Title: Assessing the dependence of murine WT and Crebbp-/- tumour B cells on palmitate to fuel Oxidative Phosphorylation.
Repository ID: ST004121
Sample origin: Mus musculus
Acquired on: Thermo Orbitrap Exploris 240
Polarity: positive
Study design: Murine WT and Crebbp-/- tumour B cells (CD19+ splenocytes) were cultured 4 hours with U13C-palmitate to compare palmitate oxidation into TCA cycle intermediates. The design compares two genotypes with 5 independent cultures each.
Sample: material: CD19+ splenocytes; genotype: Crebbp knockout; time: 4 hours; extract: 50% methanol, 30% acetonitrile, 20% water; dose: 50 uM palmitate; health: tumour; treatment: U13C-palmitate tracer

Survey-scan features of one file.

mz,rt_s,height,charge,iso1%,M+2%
83.179,78,2.0e5,-,-,-
634.541,78,1.9e5,-,-,-
823.628,79,9.8e5,-,-,-
804.661,79,9.3e5,-,-,-
450.379,79,8.7e5,-,-,-
822.641,79,8.0e5,-,-,-
81.507,79,7.8e5,-,-,-
730.574,79,6.5e5,-,-,-
88.736,79,6.2e5,-,-,-
862.632,79,5.7e5,-,-,-
702.544,79,5.5e5,-,-,-
766.597,79,5.4e5,-,-,-
88.290,79,5.1e5,-,-,-
691.530,79,4.7e5,-,-,-
735.636,79,4.3e5,-,-,-
87.399,79,4.3e5,-,-,-
690.507,79,4.1e5,1,52,-
734.628,79,3.9e5,-,-,-
538.520,79,3.6e5,-,-,-
729.591,79,3.5e5,-,-,-
190.147,79,3.5e5,-,-,-
678.508,79,3.2e5,-,-,-
92.734,79,3.1e5,-,-,-
86.069,79,3.1e5,-,-,-
600.432,79,2.9e5,-,-,-
804.592,79,2.6e5,-,-,-
92.510,79,2.4e5,-,-,-
740.558,79,2.4e5,-,-,-
190.398,79,2.2e5,-,-,-
189.894,79,1.9e5,-,-,-
81.171,79,1.6e5,-,-,-
722.593,80,1.3e6,1,29,-
754.540,80,1.2e6,-,-,-
802.655,80,1.0e6,-,-,-
742.575,80,6.8e5,-,-,-
858.601,80,6.3e5,-,-,-
405.321,80,5.5e5,-,-,-
778.540,80,5.0e5,-,-,-
716.559,80,4.4e5,-,-,-
85.187,80,4.4e5,-,-,-
